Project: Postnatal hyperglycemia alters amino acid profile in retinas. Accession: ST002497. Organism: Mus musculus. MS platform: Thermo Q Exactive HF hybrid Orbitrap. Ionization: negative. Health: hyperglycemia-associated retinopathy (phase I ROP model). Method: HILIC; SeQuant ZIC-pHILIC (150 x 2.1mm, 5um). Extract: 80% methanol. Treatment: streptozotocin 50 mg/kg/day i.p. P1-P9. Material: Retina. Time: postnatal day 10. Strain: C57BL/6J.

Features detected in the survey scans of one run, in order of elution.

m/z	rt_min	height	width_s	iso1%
144.9743	12.25	8.3e4	40	-
338.0547	12.25	4.4e4	12	-
400.0550	12.25	3.6e4	12	-
275.1012	12.25	3.1e4	13	-
222.8765	12.25	1.8e4	13	-
106.0398	12.28	1.3e5	9	-
150.9932	12.28	4.3e4	18	-
107.0351	12.28	4.0e4	6	-
103.0388	12.30	1.3e5	17	-
303.1305	12.30	2.4e4	16	-
322.0439	12.30	2.1e4	16	-
444.1021	12.30	1.8e4	9	-
117.0412	12.32	5.8e4	5	-
306.0659	12.32	3.5e4	11	29
360.0156	12.32	2.8e4	12	-
466.1311	12.32	2.6e4	15	-
295.0664	12.32	2.0e4	13	-
225.0484	12.32	1.8e4	13	-
94.9917	12.32	1.8e4	48	-
365.0530	12.32	1.8e4	13	-
251.0030	12.34	4.9e4	15	-
628.0562	12.34	4.5e4	18	-
317.0273	12.34	3.6e4	9	-
357.0671	12.34	2.4e4	14	-
328.9803	12.34	2.1e4	14	-
85.0283	12.36	1.6e5	31	-
334.1251	12.36	1.6e5	14	14
258.0378	12.36	1.3e5	13	7
361.0174	12.36	1.1e5	12	10
379.0279	12.36	7.9e4	12	-
196.0693	12.36	4.5e4	15	-
193.0343	12.36	4.2e4	20	-
278.0334	12.36	4.1e4	33	-
397.1295	12.36	2.9e4	20	-
148.0424	12.36	2.1e4	31	-
246.9674	12.36	2.1e4	11	-
80.9639	12.38	8.8e4	46	-
339.0563	12.38	3.9e4	14	-
341.1084	12.38	3.3e4	25	-
218.0298	12.38	3.0e4	54	-
171.0400	12.42	1.1e5	15	7
174.0510	12.42	3.1e4	13	-
526.1525	12.42	2.9e4	9	-
136.9902	12.42	2.0e4	12	-
260.0883	12.44	7.3e4	14	-
189.0507	12.44	6.5e4	15	-
94.9625	12.44	3.0e4	32	-
551.1467	12.44	2.1e4	15	-
122.9663	12.44	2.1e4	16	-
317.1096	12.44	1.9e4	12	-
89.0081	12.44	1.8e4	45	-
229.0822	12.47	1.3e5	14	9
172.9568	12.47	7.9e4	16	-
243.0268	12.47	6.5e4	14	-
367.0514	12.47	5.1e4	21	-
147.0395	12.47	4.4e4	11	-
173.0152	12.47	4.2e4	11	-
382.9952	12.47	4.1e4	14	-
369.0213	12.47	3.1e4	11	-
192.9720	12.47	2.7e4	11	-
135.0299	12.47	2.6e4	17	-
313.0035	12.47	2.5e4	27	32
390.9811	12.47	2.5e4	18	-
533.1359	12.47	2.0e4	14	-
162.9589	12.47	2.0e4	12	-
95.9789	12.49	1.2e5	60	-
364.9846	12.49	4.2e4	12	-
385.0621	12.49	3.9e4	24	20
213.0008	12.49	3.7e4	11	-
112.0108	12.49	2.1e4	29	-
166.9563	12.49	2.0e4	15	-
275.0315	12.49	1.9e4	10	-
236.0768	12.49	1.9e4	14	-
90.9701	12.51	1.3e5	47	-
152.9793	12.51	1.1e5	13	-
208.0453	12.51	4.9e4	24	-
191.0672	12.51	4.5e4	8	-
355.0515	12.51	2.6e4	19	-
129.0450	12.51	2.5e4	8	-
156.9419	12.51	2.2e4	14	-
441.0494	12.51	2.1e4	11	-
294.9928	12.51	2.0e4	28	-
87.0224	12.51	1.8e4	8	-
293.0122	12.54	3.5e4	13	-
337.0408	12.54	2.7e4	18	-
423.0388	12.54	2.6e4	11	-
210.0327	12.56	1.6e5	24	-
268.0856	12.56	4.6e4	14	-
233.0771	12.59	1.7e5	14	8
167.9961	12.59	9.9e4	14	-
421.0385	12.59	6.2e4	20	-
83.0126	12.59	4.8e4	27	-
354.0202	12.59	3.7e4	8	-
201.9852	12.59	3.5e4	10	-
128.9914	12.59	3.2e4	27	-
448.1125	12.59	2.6e4	17	-
129.0439	12.59	2.4e4	18	-
372.0309	12.59	1.8e4	8	-
116.9273	12.59	1.8e4	37	-
211.0336	12.61	4.3e4	20	-
240.0176	12.61	3.4e4	22	-
303.0123	12.63	1.4e5	11	4
275.1244	12.63	9.5e4	12	13
173.0669	12.63	3.5e4	13	-
86.9928	12.63	2.1e4	23	-
106.0398	12.65	1.5e5	7	-
140.0395	12.65	1.2e5	9	-
217.9883	12.65	7.0e4	14	-
350.0490	12.65	6.1e4	14	-
316.0337	12.65	5.9e4	24	-
444.0314	12.65	5.8e4	7	-
340.9971	12.65	3.8e4	8	-
107.0351	12.65	3.6e4	14	-
332.0383	12.65	3.1e4	14	-
128.9918	12.65	3.0e4	8	-
180.0032	12.65	2.2e4	18	-
265.0260	12.65	2.0e4	9	-
195.9683	12.65	1.9e4	16	-
421.1224	12.65	1.9e4	8	-
391.0323	12.68	1.8e5	8	12
161.9926	12.68	1.5e5	15	-
280.1033	12.68	1.4e5	15	13
275.0815	12.68	7.1e4	13	-
223.9933	12.68	6.5e4	15	-
422.0495	12.68	5.4e4	9	-
197.1033	12.68	4.3e4	16	-
390.0359	12.68	4.2e4	9	-
130.9973	12.68	3.3e4	23	-
161.0080	12.68	2.6e4	19	-
222.8728	12.68	2.2e4	9	-
96.9851	12.70	8.0e4	5	-
191.0652	12.70	4.1e4	12	-
408.0462	12.72	7.0e4	10	-
297.9548	12.72	6.8e4	11	-
439.0489	12.72	4.0e4	20	-
520.0266	12.72	3.4e4	8	-
759.0238	12.72	3.2e4	6	-
96.9588	12.72	3.1e4	49	-
366.9732	12.72	2.1e4	8	-
136.0320	12.72	1.8e4	18	-
427.0529	12.74	1.7e5	9	-
379.0074	12.74	1.6e5	9	-
141.0075	12.74	8.1e4	16	-
618.0038	12.74	4.2e4	9	-
426.0568	12.74	4.1e4	9	-
370.0305	12.74	4.0e4	14	-
378.0803	12.74	3.4e4	10	-
407.0268	12.74	2.6e4	8	-
425.0375	12.74	2.5e4	6	-
856.9994	12.74	2.2e4	5	-
498.9664	12.74	2.2e4	6	-
330.9523	12.74	2.1e4	9	-
425.0027	12.74	1.9e4	11	-
259.9701	12.76	1.2e5	15	-
476.9843	12.76	6.9e4	9	-
715.9807	12.76	4.7e4	8	-
574.9615	12.76	4.5e4	12	-
337.0108	12.76	4.3e4	11	-
190.9719	12.76	3.6e4	6	-
463.0634	12.76	3.4e4	10	-
813.9584	12.76	3.3e4	8	-
98.9656	12.76	3.3e4	94	-
91.0387	12.76	2.5e4	54	-
210.0068	12.76	2.3e4	6	-
269.0901	12.76	1.9e4	20	-
219.9773	12.78	1.5e5	11	-
298.0232	12.78	1.2e5	12	11
96.9591	12.78	8.2e4	4	-
78.9453	12.78	8.2e4	21	-
672.9382	12.78	6.3e4	9	-
357.9470	12.78	6.3e4	13	-
314.0182	12.78	4.3e4	13	-
455.9239	12.78	2.8e4	32	-
396.0003	12.78	2.5e4	11	-
377.9214	12.78	2.1e4	11	-
259.0123	12.78	1.9e4	11	-
261.0280	12.81	1.8e5	15	8
93.0177	12.81	3.8e4	18	-
219.0614	12.81	3.6e4	16	-
245.0061	12.81	2.4e4	13	-
89.0383	12.81	2.0e4	28	-
433.9418	12.83	1.2e5	13	-
386.9731	12.83	7.2e4	9	-
152.9259	12.83	3.7e4	38	-
230.0144	12.83	3.2e4	24	-
911.9350	12.83	2.3e4	8	-
457.8880	12.83	2.2e4	15	-
420.0210	12.85	1.5e5	11	11
531.9192	12.85	1.1e5	12	-
158.9241	12.85	1.0e5	15	-
80.9620	12.85	5.7e4	19	-
178.9390	12.85	5.3e4	12	-
770.9161	12.85	5.0e4	9	-
404.9836	12.85	4.7e4	11	-
221.9833	12.85	3.1e4	18	-
304.9910	12.85	2.9e4	15	-
185.9011	12.85	2.8e4	5	-
424.9653	12.85	2.7e4	9	-
694.9204	12.85	2.1e4	11	-
171.1015	12.85	2.0e4	57	-
196.8657	12.85	1.9e4	60	-
133.0402	12.87	9.7e4	7	-
163.0236	12.87	8.1e4	23	-
180.9508	12.87	7.3e4	32	-
727.8731	12.87	4.1e4	10	-
239.0158	12.87	2.7e4	15	-
555.8644	12.87	2.2e4	19	-
280.0350	12.87	2.0e4	13	-
144.0112	12.87	2.0e4	13	-
653.8418	12.87	1.9e4	10	-
208.0169	12.87	1.9e4	18	-
97.0203	12.90	6.3e4	8	-
629.8962	12.90	4.9e4	12	-
176.8930	12.90	3.3e4	15	-
198.9169	12.90	3.0e4	37	-
553.9011	12.90	1.8e4	24	-
132.9859	12.92	1.6e5	5	-
118.9503	12.92	9.4e4	36	-
136.9609	12.92	6.3e4	34	-
586.8543	12.92	4.9e4	14	-
454.9761	12.92	3.1e4	14	-
392.9042	12.92	2.3e4	16	-
825.8498	12.92	2.1e4	10	-
334.8791	12.94	1.7e5	38	-
488.8769	12.94	1.6e5	14	-
610.7996	12.94	9.3e4	15	-
432.8560	12.94	4.9e4	18	-
101.0595	12.94	2.8e4	187	-
325.0407	12.94	1.8e4	30	-
328.9676	12.96	2.4e4	14	-
302.0641	12.99	3.2e4	15	-
651.8779	12.99	2.1e4	12	-
905.0561	12.99	1.9e4	31	-
217.0550	13.01	9.3e4	14	15
262.0021	13.01	6.2e4	14	-
114.9799	13.01	5.9e4	11	-
261.0375	13.01	3.8e4	12	-
109.0394	13.01	3.0e4	10	-
364.9439	13.01	2.8e4	16	-
94.9627	13.01	2.3e4	26	-
628.5091	13.01	2.2e4	28	-
89.0078	13.01	2.1e4	15	-
132.5922	13.01	1.9e4	15	-
181.0132	13.01	1.9e4	14	-
266.9671	13.03	1.8e5	15	-
238.9762	13.03	1.0e5	14	-
72.9918	13.03	7.2e4	14	-
533.0954	13.03	2.8e4	12	-
308.0571	13.03	2.1e4	24	-
431.0355	13.03	1.9e4	11	-
133.8857	13.03	1.8e4	31	-
182.9957	13.06	1.4e5	16	-
274.0248	13.06	1.0e5	11	-
510.8587	13.06	6.4e4	20	-
351.0371	13.06	3.9e4	20	-
93.0176	13.06	3.8e4	5	-
534.8044	13.06	3.7e4	13	-
222.8719	13.06	3.6e4	28	-
349.0216	13.06	3.6e4	13	-
608.8358	13.06	3.5e4	16	-
154.9949	13.06	3.1e4	12	-
180.0655	13.06	1.9e4	85	-
267.0353	13.08	4.9e4	11	-
252.9724	13.08	3.5e4	12	-
190.0168	13.08	3.5e4	22	-
133.9878	13.08	3.4e4	11	-
442.0520	13.08	3.2e4	15	35
221.9461	13.08	3.0e4	15	-
350.9495	13.08	1.8e4	15	-
353.5382	13.08	1.8e4	22	-
193.0342	13.10	3.8e4	35	-
303.0118	13.10	3.8e4	12	-
308.9915	13.10	3.5e4	9	-
632.7814	13.10	2.2e4	19	-
290.9809	13.10	1.9e4	7	-
232.9946	13.10	1.9e4	15	-
386.9685	13.10	1.9e4	7	-
85.0112	13.10	1.9e4	37	-
379.0278	13.10	1.9e4	15	-
225.9841	13.12	4.0e4	17	-
132.9577	13.12	3.9e4	16	-
314.0101	13.12	2.7e4	15	-
255.0745	13.15	5.3e4	15	-
454.8380	13.15	3.6e4	22	-
266.9577	13.15	2.8e4	15	-
78.9452	13.15	2.6e4	25	-
506.9919	13.17	5.1e4	21	-
132.9298	13.17	3.5e4	18	-
308.9679	13.17	3.0e4	20	-
272.9469	13.17	3.0e4	20	-
603.9656	13.17	2.1e4	16	-
89.0081	13.17	1.9e4	9	-
532.8406	13.19	2.8e4	22	-
543.0298	13.19	2.5e4	11	-
91.0387	13.19	2.3e4	15	-
199.0002	13.19	2.2e4	29	-
238.9096	13.19	1.9e4	16	-
165.0182	13.21	6.4e4	19	-
89.0383	13.21	2.0e4	78	-
387.1171	13.24	5.8e4	15	-
484.9866	13.24	2.2e4	12	-
358.9840	13.24	2.1e4	16	-
387.0095	13.26	1.6e5	13	11
196.8938	13.26	1.2e5	21	-
198.0034	13.26	3.2e4	15	-
356.8610	13.26	2.0e4	26	-
94.9630	13.26	1.9e4	11	-
194.9362	13.28	1.2e5	29	-
314.8796	13.28	5.0e4	26	-
610.1656	13.28	3.1e4	15	32
394.8458	13.28	2.4e4	27	-
535.0370	13.30	1.3e5	14	16
352.8897	13.30	6.4e4	31	-
203.0663	13.30	5.7e4	15	-
355.9608	13.30	2.2e4	11	-
256.9095	13.30	1.8e4	25	-
417.0199	13.33	6.9e4	15	-
257.9837	13.33	6.6e4	14	-
236.9019	13.33	6.0e4	33	-
503.1615	13.33	5.8e4	23	24
261.0069	13.33	5.3e4	15	-
93.0177	13.33	4.5e4	38	-
272.9234	13.33	4.5e4	30	-
434.8636	13.33	3.5e4	26	-
255.9123	13.33	2.6e4	28	-
497.0549	13.33	2.5e4	13	-
377.0122	13.33	2.2e4	25	-
274.1403	13.35	4.2e4	22	-
426.9132	13.35	3.5e4	11	-
170.9958	13.35	2.9e4	37	-
96.9759	13.37	6.1e4	48	-
663.0250	13.37	5.8e4	13	20
425.0376	13.37	3.5e4	21	-
565.2847	13.37	2.7e4	13	-
421.0653	13.37	1.9e4	23	-
782.9837	13.37	1.8e4	13	-
299.0144	13.40	1.5e5	19	-
500.9716	13.40	1.1e5	14	12
587.0297	13.40	5.9e4	14	-
685.0065	13.40	4.9e4	16	-
196.0119	13.40	4.8e4	10	-
396.9914	13.40	4.6e4	17	-
312.9769	13.40	4.0e4	16	-
364.9577	13.40	3.3e4	17	-
565.2924	13.40	3.1e4	13	-
564.8071	13.40	2.7e4	15	-
321.0629	13.40	2.7e4	21	-
414.0186	13.40	2.5e4	16	-
320.0746	13.40	2.5e4	17	-
98.9546	13.40	2.4e4	25	-
480.9719	13.40	2.4e4	13	-
280.0127	13.40	2.0e4	33	-
127.8960	13.40	2.0e4	30	-
706.9888	13.40	1.8e4	14	-
266.0876	13.42	1.4e5	15	9
346.9472	13.42	9.4e4	21	-
279.5659	13.42	7.2e4	13	-
390.9544	13.42	5.2e4	15	-
328.9366	13.42	5.0e4	18	-
364.0645	13.42	3.9e4	14	-
482.1019	13.42	2.8e4	20	-
564.8002	13.42	2.8e4	13	-
94.9624	13.44	2.4e4	20	-
201.0371	13.47	1.6e5	14	7
152.9851	13.47	1.3e5	15	-
359.1191	13.47	1.2e5	11	17
422.0257	13.47	7.5e4	11	-
372.0513	13.47	4.5e4	11	23
125.0231	13.47	4.3e4	15	-
99.0075	13.47	3.6e4	23	-
336.8870	13.47	3.6e4	31	-
367.1048	13.47	3.3e4	11	-
228.9957	13.47	3.1e4	15	-
91.0387	13.47	2.2e4	17	-
175.9454	13.47	2.0e4	20	-
418.9733	13.47	2.0e4	25	-
141.0181	13.47	1.8e4	14	-
205.0515	13.47	1.8e4	18	-
369.9762	13.49	1.7e5	14	7
319.0365	13.49	1.1e5	12	-
263.0379	13.49	9.9e4	15	7
480.0214	13.49	8.6e4	11	13
285.0184	13.49	3.5e4	14	-
235.0128	13.49	2.8e4	18	-
373.9834	13.49	2.2e4	14	-
194.0213	13.49	2.1e4	14	-
240.0718	13.49	2.1e4	15	-
397.0788	13.49	2.0e4	20	-
245.0272	13.49	2.0e4	17	-
283.0293	13.49	1.9e4	15	-
320.9963	13.49	1.9e4	21	-
241.0298	13.49	1.8e4	19	-
135.0011	13.51	7.7e4	13	-
276.0065	13.51	6.5e4	12	-
355.0100	13.51	6.4e4	18	-
179.0130	13.51	4.5e4	15	-
206.9613	13.51	3.4e4	15	-
98.9656	13.51	3.1e4	59	-
310.9879	13.51	2.1e4	21	-
181.0131	13.51	2.0e4	15	-
